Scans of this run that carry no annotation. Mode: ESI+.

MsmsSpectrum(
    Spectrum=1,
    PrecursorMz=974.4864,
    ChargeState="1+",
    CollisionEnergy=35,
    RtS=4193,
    peaks={956.487: 26, 899.515: 37, 846.412: 37, 845.311: 165, 827.429: 24, 813.452: 358, 812.460: 999, 795.602: 30, 794.445: 54, 738.582: 24, 737.446: 45, 684.428: 115, 683.374: 303, 666.557: 79, 665.455: 214}
)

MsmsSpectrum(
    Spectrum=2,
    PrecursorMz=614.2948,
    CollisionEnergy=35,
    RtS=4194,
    peaks={597.550: 125, 596.316: 612, 595.362: 999, 586.637: 160, 581.493: 119, 578.797: 105, 577.567: 418, 570.364: 244, 569.361: 226, 559.380: 114, 554.431: 98, 542.284: 114, 541.329: 172, 539.558: 112, 537.687: 146, 534.651: 271, 528.924: 233, 527.257: 145, 522.922: 253, 510.164: 225, 504.232: 113, 493.076: 100, 485.878: 105, 484.029: 146, 455.420: 106, 441.334: 126, 433.298: 100, 411.469: 242, 399.340: 116, 397.064: 121, 395.281: 109, 351.061: 144, 347.160: 120, 294.245: 169, 252.941: 134, 239.270: 190}
)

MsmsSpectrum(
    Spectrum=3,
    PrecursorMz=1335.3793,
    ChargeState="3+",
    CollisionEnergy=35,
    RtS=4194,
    peaks={1761.983: 867, 1617.029: 999, 1475.224: 343, 1317.379: 203, 1302.417: 277, 1298.823: 276, 1268.680: 701, 1245.736: 630, 1209.691: 328, 1155.977: 319, 1012.050: 834, 633.027: 357, 474.226: 175}
)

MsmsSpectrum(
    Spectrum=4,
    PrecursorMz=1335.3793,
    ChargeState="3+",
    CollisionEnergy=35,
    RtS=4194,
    peaks={1706.029: 170, 1617.502: 317, 1608.169: 134, 1477.082: 209, 1476.345: 999, 1419.292: 206, 1369.481: 342, 1319.052: 315, 1292.166: 198, 1267.856: 362, 1249.043: 870, 1174.143: 151, 1085.786: 389, 1054.599: 439, 1044.665: 586}
)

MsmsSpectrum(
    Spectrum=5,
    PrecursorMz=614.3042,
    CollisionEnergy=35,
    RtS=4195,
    peaks={606.085: 175, 597.525: 241, 596.365: 928, 595.481: 999, 586.477: 196, 585.428: 176, 583.456: 193, 582.439: 138, 581.365: 274, 578.286: 179, 577.319: 237, 572.452: 191, 570.825: 269, 568.190: 190, 553.240: 179, 552.231: 114, 541.885: 226, 539.604: 108, 526.394: 109, 525.218: 271, 510.230: 259, 485.420: 190, 479.367: 122, 477.663: 120, 474.007: 122, 450.330: 145, 449.048: 115, 435.401: 135, 424.754: 107, 417.107: 185, 413.352: 236, 387.428: 111, 351.123: 259, 325.223: 118, 311.100: 246, 307.217: 112}
)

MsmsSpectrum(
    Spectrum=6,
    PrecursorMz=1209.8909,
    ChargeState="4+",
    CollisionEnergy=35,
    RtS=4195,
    peaks={1946.043: 551, 1368.316: 652, 1311.439: 974, 1191.722: 709, 1165.348: 933, 1017.599: 581, 959.358: 794, 947.486: 175, 885.568: 444, 883.191: 999, 881.255: 627, 845.438: 895, 794.660: 428, 705.354: 817, 690.776: 299, 667.302: 733, 509.783: 651}
)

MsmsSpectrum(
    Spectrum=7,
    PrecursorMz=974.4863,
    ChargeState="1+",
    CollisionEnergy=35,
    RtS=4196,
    peaks={956.532: 25, 899.486: 42, 846.475: 70, 845.398: 172, 827.488: 22, 813.515: 346, 812.491: 999, 795.473: 24, 794.446: 55, 738.598: 25, 737.532: 35, 684.457: 113, 683.398: 294, 666.551: 99, 665.489: 245}
)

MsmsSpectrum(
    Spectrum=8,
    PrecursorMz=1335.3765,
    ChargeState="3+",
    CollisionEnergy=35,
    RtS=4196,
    peaks={1418.912: 379, 1316.710: 169, 1302.383: 310, 1299.018: 999, 1288.025: 484, 1111.382: 621, 1083.724: 839, 1080.629: 134, 1074.539: 134, 1029.495: 240, 845.594: 252, 776.437: 755}
)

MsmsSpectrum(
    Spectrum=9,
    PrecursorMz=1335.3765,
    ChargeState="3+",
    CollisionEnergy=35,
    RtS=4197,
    peaks={1630.028: 755, 1369.906: 967, 1317.393: 999, 1282.467: 948, 1247.819: 714, 1245.821: 370, 614.684: 943, 561.138: 213}
)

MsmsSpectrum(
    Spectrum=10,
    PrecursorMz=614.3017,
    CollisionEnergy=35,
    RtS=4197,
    peaks={604.516: 551, 602.312: 169, 597.740: 256, 596.486: 669, 595.452: 999, 590.826: 114, 586.322: 132, 585.163: 183, 578.460: 406, 570.416: 388, 567.497: 187, 563.768: 118, 555.379: 366, 554.408: 143, 553.431: 278, 541.327: 522, 532.248: 151, 529.181: 109, 521.977: 259, 498.962: 187, 492.446: 310, 487.265: 169, 479.219: 190, 471.432: 118, 425.283: 200, 414.289: 111, 406.331: 123, 399.979: 141, 398.397: 133, 365.158: 264, 337.328: 130, 308.364: 168, 299.195: 131, 233.953: 160, 199.967: 109, 188.954: 117}
)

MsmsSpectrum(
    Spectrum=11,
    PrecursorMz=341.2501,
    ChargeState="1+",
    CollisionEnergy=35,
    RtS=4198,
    peaks={323.249: 999, 312.991: 31, 305.347: 33, 299.222: 27, 283.226: 44, 231.265: 34, 217.218: 21, 161.085: 28, 149.138: 26, 135.051: 29, 120.992: 35, 109.124: 23}
)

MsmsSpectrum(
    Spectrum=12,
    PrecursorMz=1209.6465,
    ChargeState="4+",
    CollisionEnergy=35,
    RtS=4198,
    peaks={1980.259: 524, 1894.271: 592, 1765.693: 704, 1431.733: 219, 1399.443: 999, 1261.702: 262, 1250.175: 440, 1193.547: 314, 1192.153: 274, 1184.567: 205, 1080.631: 401, 1063.011: 323, 1051.810: 230, 1048.876: 168, 1038.684: 350, 1033.460: 228, 1028.727: 572, 998.443: 142, 978.173: 117, 975.065: 545, 962.546: 538, 936.623: 168, 917.644: 435, 857.429: 266, 625.947: 159, 619.458: 298, 557.443: 160}
)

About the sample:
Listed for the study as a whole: Petroselinum crispum, blank sample
Instrument: LTQ-FT (Thermo Fisher Scientific)
Sample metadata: tissue: shoot; cultivar: Paramount; treatment: cultivation shelf grown; organism: Petroselinum crispum
Dataset: LC-MS analysis of parsley
